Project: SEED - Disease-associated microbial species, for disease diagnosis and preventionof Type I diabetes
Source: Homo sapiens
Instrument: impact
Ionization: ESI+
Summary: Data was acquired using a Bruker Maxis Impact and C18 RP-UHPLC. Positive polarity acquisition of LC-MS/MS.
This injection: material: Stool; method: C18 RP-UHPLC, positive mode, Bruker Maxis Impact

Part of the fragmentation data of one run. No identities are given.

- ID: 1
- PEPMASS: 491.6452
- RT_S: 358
1) 105.0321|448
2) 149.0571|671
3) 150.0603|70
4) 178.9983|55
5) 197.0084|84
6) 215.0184|106
7) 267.0487|80
8) 285.0583|89
9) 334.0896|999
10) 335.0923|137
11) 371.0723|155
12) 389.0825|92
13) 475.0962|365
14) 476.0996|104
//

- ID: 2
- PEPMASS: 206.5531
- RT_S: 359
1) 56.9674|50
2) 77.0390|119
3) 95.0473|134
4) 105.0328|864
5) 106.0363|59
6) 117.0014|144
7) 147.9785|49
8) 150.1265|43
9) 160.9870|321
10) 165.9893|67
11) 178.9977|670
12) 180.0006|48
13) 184.0022|56
14) 197.0081|999
//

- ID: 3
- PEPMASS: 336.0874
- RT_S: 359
1) 77.0387|46
2) 95.0478|59
3) 105.0321|999
4) 106.0354|86
5) 149.0571|859
6) 150.0603|136
7) 160.9883|125
8) 178.9983|273
9) 197.0083|462
10) 215.0183|642
11) 216.0212|49
12) 233.0283|38
13) 267.0482|72
14) 285.0582|90
//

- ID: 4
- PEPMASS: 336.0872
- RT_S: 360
1) 77.0381|44
2) 95.0479|56
3) 105.0321|999
4) 106.0354|90
5) 149.0569|879
6) 150.0604|150
7) 151.0622|46
8) 160.9881|130
9) 178.9980|283
10) 197.0082|457
11) 215.0185|630
12) 216.0214|45
13) 267.0486|66
14) 285.0583|87
//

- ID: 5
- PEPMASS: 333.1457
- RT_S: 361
1) 105.0321|404
2) 106.0354|33
3) 149.0570|999
4) 150.0605|126
5) 160.9884|23
6) 178.9984|54
7) 197.0084|89
8) 215.0185|120
//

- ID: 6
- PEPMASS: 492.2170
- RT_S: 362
1) 105.0322|475
2) 149.0573|709
3) 150.0607|67
4) 178.9983|51
5) 197.0086|84
6) 215.0188|111
7) 267.0491|82
8) 285.0588|94
9) 334.0901|999
10) 335.0926|98
11) 371.0729|155
12) 389.0831|95
13) 475.0970|350
14) 476.1002|85
//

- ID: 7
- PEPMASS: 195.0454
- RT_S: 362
1) 56.9657|76
2) 77.0367|110
3) 95.0485|220
4) 105.0333|999
5) 107.0484|59
6) 117.0016|54
7) 135.0431|117
8) 147.9804|48
9) 160.9890|216
10) 178.9992|495
11) 184.0021|80
//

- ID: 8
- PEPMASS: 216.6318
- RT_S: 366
1) 77.0393|134
2) 81.0687|93
3) 95.0472|83
4) 105.0339|896
5) 106.0359|150
6) 159.0336|58
7) 160.9884|163
8) 178.9985|422
9) 187.1158|58
10) 189.0382|107
11) 197.0096|842
12) 198.0137|78
13) 203.0547|62
14) 215.0184|999
//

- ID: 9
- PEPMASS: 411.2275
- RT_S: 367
1) 81.0715|56
2) 95.0853|46
3) 98.9723|49
4) 105.0326|68
5) 121.1001|47
6) 133.0647|52
7) 145.0994|58
8) 149.0585|72
9) 159.1131|46
10) 215.0203|68
11) 409.2379|70
12) 409.2886|57
13) 409.3410|44
14) 411.2281|999
//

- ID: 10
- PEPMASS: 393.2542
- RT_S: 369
1) 93.0734|45
2) 134.0956|43
3) 149.0581|34
4) 243.0827|31
5) 245.0651|86
6) 247.0818|52
7) 261.0974|42
8) 263.0792|32
9) 337.1975|39
10) 355.2104|212
11) 373.2188|243
12) 390.3275|30
13) 391.2358|155
14) 393.2548|999
//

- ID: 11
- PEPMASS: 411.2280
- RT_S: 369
1) 81.0694|58
2) 84.0803|635
3) 109.0984|63
4) 130.0852|338
5) 133.0984|54
6) 147.1105|234
7) 215.0191|49
8) 346.3019|70
9) 355.2104|94
10) 371.1866|52
11) 373.2176|192
12) 409.2463|49
13) 409.3339|163
14) 411.2277|999
//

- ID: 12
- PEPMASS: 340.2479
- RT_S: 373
1) 95.0858|110
2) 105.0326|458
3) 107.0490|112
4) 163.0727|220
5) 178.9987|150
6) 181.0604|197
7) 215.0228|107
8) 221.0911|104
9) 247.0819|106
10) 317.1256|245
11) 337.0963|112
12) 338.1020|999
13) 338.2329|248
14) 340.2461|465
//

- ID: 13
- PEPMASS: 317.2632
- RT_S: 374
1) 81.0686|32
2) 83.0859|27
3) 95.0849|38
4) 105.0326|435
5) 106.0364|32
6) 107.0850|25
7) 109.0992|29
8) 121.0992|23
9) 149.0578|999
10) 149.1328|21
11) 150.0612|101
12) 181.0626|22
//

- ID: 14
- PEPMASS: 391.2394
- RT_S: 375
1) 85.0289|105
2) 145.1000|114
3) 147.1151|104
4) 149.0576|249
5) 215.0564|178
6) 233.0652|118
7) 243.1321|102
8) 247.0863|88
9) 353.2482|103
10) 369.1355|103
11) 387.1484|115
12) 389.2260|224
13) 389.3186|103
14) 391.2385|999
//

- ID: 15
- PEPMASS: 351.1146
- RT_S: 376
1) 81.0696|90
2) 98.9740|56
3) 105.0684|58
4) 133.0982|59
5) 215.0551|92
6) 245.0652|61
7) 247.0806|96
8) 249.0614|67
9) 309.1375|59
10) 311.1820|167
11) 329.1933|136
12) 349.1913|114
13) 349.2263|147
14) 351.1127|999
//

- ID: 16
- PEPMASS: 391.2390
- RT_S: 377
1) 85.0270|39
2) 107.0841|39
3) 131.0833|23
4) 149.0579|49
5) 219.0573|23
6) 229.0734|30
7) 245.0656|37
8) 247.0806|40
9) 263.0765|25
10) 329.1959|58
11) 335.2211|25
12) 349.1673|25
13) 389.2244|101
14) 391.2386|999
//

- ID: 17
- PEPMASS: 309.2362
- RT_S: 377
1) 79.0562|91
2) 95.0847|163
3) 107.0853|79
4) 122.0577|71
5) 150.1263|80
6) 164.1044|999
7) 165.1065|204
8) 178.1210|110
9) 192.1348|973
10) 193.1396|215
11) 257.1361|75
12) 262.2138|77
13) 290.2074|202
14) 293.2052|80
//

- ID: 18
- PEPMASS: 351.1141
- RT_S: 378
1) 91.0530|20
2) 133.0977|22
3) 149.0549|29
4) 197.0081|21
5) 199.0589|21
6) 245.0676|24
7) 247.0807|28
8) 277.1262|43
9) 278.0088|21
10) 311.1847|83
11) 329.1929|55
12) 349.1870|22
13) 349.2324|39
14) 351.1142|999
//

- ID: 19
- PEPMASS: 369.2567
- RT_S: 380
1) 81.0337|237
2) 81.0702|218
3) 93.0691|190
4) 95.0473|257
5) 107.0852|247
6) 109.1005|331
7) 135.1158|170
8) 147.1144|255
9) 151.1094|999
10) 161.1307|242
11) 179.1399|285
12) 249.2172|199
13) 277.2112|572
14) 369.2532|190
//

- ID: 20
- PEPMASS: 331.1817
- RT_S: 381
1) 95.0486|25
2) 95.0846|45
3) 105.0316|273
4) 119.0477|192
5) 149.0576|999
6) 150.0604|66
7) 163.0728|346
8) 193.1184|34
9) 199.0639|23
10) 222.0009|27
11) 275.1495|26
12) 311.1821|53
13) 329.1918|51
14) 331.1810|199
//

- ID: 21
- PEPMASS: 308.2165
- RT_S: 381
1) 81.0684|27
2) 99.0789|23
3) 109.0995|39
4) 123.0422|132
5) 151.0724|24
6) 164.1054|52
7) 178.1180|69
8) 179.1039|62
9) 193.1193|999
10) 194.1241|148
11) 207.1316|46
12) 275.1473|30
13) 291.2752|32
14) 306.1979|33
//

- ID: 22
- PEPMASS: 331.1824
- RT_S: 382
1) 81.0684|31
2) 95.0487|32
3) 105.0320|274
4) 106.0344|34
5) 119.0477|249
6) 149.0580|999
7) 150.0613|76
8) 163.0730|421
9) 164.0759|39
10) 275.1465|74
11) 282.0240|32
12) 311.1827|76
13) 329.1960|77
14) 331.1845|223
//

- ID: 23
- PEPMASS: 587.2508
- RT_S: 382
1) 261.1074|37
2) 311.1828|107
3) 312.1876|37
4) 320.1322|171
5) 321.1368|55
6) 329.1941|184
7) 330.1991|47
8) 347.2048|179
9) 348.2048|34
10) 584.3499|35
11) 584.4238|29
12) 585.2324|48
13) 585.3837|96
14) 587.2510|999
//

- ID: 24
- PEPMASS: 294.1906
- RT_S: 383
1) 95.0850|53
2) 98.9726|50
3) 112.0275|82
4) 112.9885|58
5) 119.0822|34
6) 130.9993|423
7) 149.0098|543
8) 167.0202|227
9) 179.1399|51
10) 223.0453|166
11) 239.1275|109
12) 257.1387|283
13) 275.1478|999
14) 276.1500|131
//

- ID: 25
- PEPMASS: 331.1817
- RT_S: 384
1) 95.0837|44
2) 105.0324|339
3) 119.0481|65
4) 135.1113|42
5) 149.0576|999
6) 150.0596|95
7) 161.1316|41
8) 163.0731|49
9) 165.0886|44
10) 193.1216|63
11) 275.1468|133
12) 311.1820|97
13) 329.1902|120
14) 331.1829|666
//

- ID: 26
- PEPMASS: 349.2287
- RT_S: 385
1) 81.0698|44
2) 91.0538|36
3) 98.9743|103
4) 109.0631|36
5) 116.9829|75
6) 119.0846|34
7) 153.0052|34
8) 191.0176|39
9) 275.1451|83
10) 276.1505|39
11) 311.1833|81
12) 329.1975|89
13) 347.1878|46
14) 349.2287|999
//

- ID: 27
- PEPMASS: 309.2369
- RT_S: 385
1) 79.0541|105
2) 81.0696|145
3) 91.0533|72
4) 93.0690|99
5) 95.0847|173
6) 107.0834|67
7) 109.0998|90
8) 151.1088|54
9) 165.0887|999
10) 166.0911|69
11) 179.1038|136
12) 193.1187|218
13) 257.1388|56
14) 275.1465|109
//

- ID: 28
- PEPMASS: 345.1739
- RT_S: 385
1) 98.9745|105
2) 105.0327|312
3) 107.0852|50
4) 109.1004|35
5) 116.9843|41
6) 161.0260|49
7) 163.0178|47
8) 163.0719|224
9) 215.0401|55
10) 233.0516|75
11) 275.1465|38
12) 289.1114|370
13) 343.2179|999
14) 345.1729|693
//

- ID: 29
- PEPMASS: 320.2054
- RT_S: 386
1) 98.9736|220
2) 116.9845|180
3) 130.9986|321
4) 134.9940|85
5) 136.9974|721
6) 149.0096|310
7) 167.0200|185
8) 191.0186|200
9) 209.0298|110
10) 239.1273|125
11) 257.1380|265
12) 275.1475|999
13) 276.1488|141
14) 293.1566|165
//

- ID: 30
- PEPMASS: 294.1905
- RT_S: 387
1) 81.0686|41
2) 93.0189|41
3) 95.0850|42
4) 98.9745|40
5) 112.0282|76
6) 112.9902|39
7) 131.0001|384
8) 149.0097|407
9) 167.0192|198
10) 223.0450|97
11) 239.1281|134
12) 257.1372|255
13) 275.1480|999
14) 276.1513|122
//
